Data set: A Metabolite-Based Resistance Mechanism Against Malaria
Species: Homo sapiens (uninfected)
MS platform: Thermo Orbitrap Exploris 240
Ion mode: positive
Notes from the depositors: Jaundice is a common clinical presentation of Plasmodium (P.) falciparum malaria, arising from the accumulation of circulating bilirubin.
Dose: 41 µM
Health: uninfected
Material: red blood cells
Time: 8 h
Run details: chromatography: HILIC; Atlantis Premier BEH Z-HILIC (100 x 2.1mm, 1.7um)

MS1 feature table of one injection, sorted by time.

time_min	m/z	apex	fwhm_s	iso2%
16.68	890.2921	2.6e5	9	-
16.68	798.7898	2.4e5	14	-
16.68	889.4675	2.2e5	16	-
16.68	805.8974	1.9e5	20	-
16.68	882.4627	1.8e5	17	-
16.70	799.5791	5.8e5	12	-
16.70	798.6845	4.4e5	26	-
16.70	841.8890	4.4e5	24	-
16.70	798.6318	3.8e5	20	-
16.70	845.3299	3.4e5	5	-
16.70	845.2203	3.2e5	14	-
16.70	838.3867	2.7e5	20	-
16.70	892.5869	2.5e5	16	-
16.70	896.1113	2.4e5	6	-
16.70	896.3465	2.4e5	6	-
16.70	756.2997	2.2e5	7	-
16.70	894.7029	1.9e5	46	-
16.70	848.7153	1.8e5	9	-
16.71	845.1072	5.8e5	7	-
16.71	893.4104	5.6e5	18	-
16.71	155.0299	5.4e5	8	-
16.71	894.7625	5.2e5	6	-
16.71	892.4696	5.1e5	9	-
16.71	799.6322	4.9e5	8	-
16.71	800.5780	4.8e5	11	-
16.71	241.9994	4.8e5	7	-
16.71	891.7628	4.8e5	11	-
16.71	892.5291	4.1e5	8	-
16.71	893.6444	3.7e5	11	-
16.71	846.4409	3.7e5	12	-
16.71	846.2190	3.5e5	17	-
16.71	804.3657	3.5e5	6	-
16.71	839.3310	3.4e5	14	-
16.71	848.4987	3.1e5	6	-
16.71	839.6082	2.6e5	5	-
16.71	795.2077	2.4e5	9	-
16.71	192.0615	2.4e5	7	-
16.71	851.5535	2.2e5	10	-
16.71	848.8848	2.0e5	9	-
16.71	806.3661	1.9e5	7	-
16.71	894.9373	1.8e5	9	-
16.71	761.7474	1.7e5	5	-
16.71	889.2355	1.3e5	6	-
16.73	842.1105	5.7e5	19	-
16.73	840.7230	5.4e5	11	-
16.73	759.6509	5.4e5	11	-
16.73	128.0191	5.3e5	9	-
16.73	223.9886	4.8e5	8	-
16.73	891.7050	4.2e5	25	-
16.73	798.5791	4.2e5	19	-
16.73	799.7351	3.8e5	19	-
16.73	799.7889	3.5e5	18	-
16.73	896.0555	3.5e5	9	-
16.73	845.0534	3.4e5	19	-
16.73	887.8809	3.2e5	10	-
16.73	837.8319	2.9e5	14	-
16.73	800.8405	2.7e5	13	-
16.73	802.4179	2.6e5	9	-
16.73	896.2887	2.4e5	25	-
16.73	846.4967	2.4e5	12	-
16.73	794.5264	2.4e5	6	-
16.73	848.9951	2.0e5	12	-
16.73	423.9545	1.9e5	4	-
16.74	842.9444	5.2e5	13	-
16.74	758.6002	4.9e5	7	-
16.74	758.6504	4.0e5	11	-
16.74	807.8894	4.0e5	7	-
16.74	760.4986	3.7e5	12	-
16.74	759.7491	3.6e5	7	-
16.74	895.8778	3.3e5	12	-
16.74	337.9689	2.9e5	9	-
16.74	796.6821	2.7e5	20	-
16.74	847.6629	2.3e5	11	-
16.74	895.9369	2.2e5	6	-
16.74	758.8018	2.2e5	15	-
16.74	894.8791	2.1e5	6	-
16.74	804.2610	1.7e5	6	-
16.76	798.5264	5.7e5	10	-
16.76	844.8860	5.3e5	9	-
16.76	758.5498	5.3e5	7	-
16.76	758.2499	4.7e5	15	-
16.76	889.9982	4.2e5	18	-
16.76	794.2080	4.0e5	6	-
16.76	760.4496	3.8e5	7	-
16.76	844.9418	3.6e5	22	-
16.76	804.1530	3.4e5	7	-
16.76	888.1737	3.4e5	24	-
16.76	799.8395	3.2e5	33	-
16.76	801.7347	3.2e5	16	-
16.76	801.7864	3.1e5	7	-
16.76	765.3006	2.8e5	7	-
16.76	846.2723	2.6e5	11	-
16.76	802.0527	2.5e5	13	-
16.76	850.5570	2.5e5	12	-
16.76	94.0449	2.0e5	5	-
16.76	889.2910	1.6e5	7	-
16.77	844.1092	5.2e5	14	-
16.77	838.2210	5.0e5	6	-
16.77	760.6000	4.1e5	8	-
16.77	850.3362	4.1e5	25	-
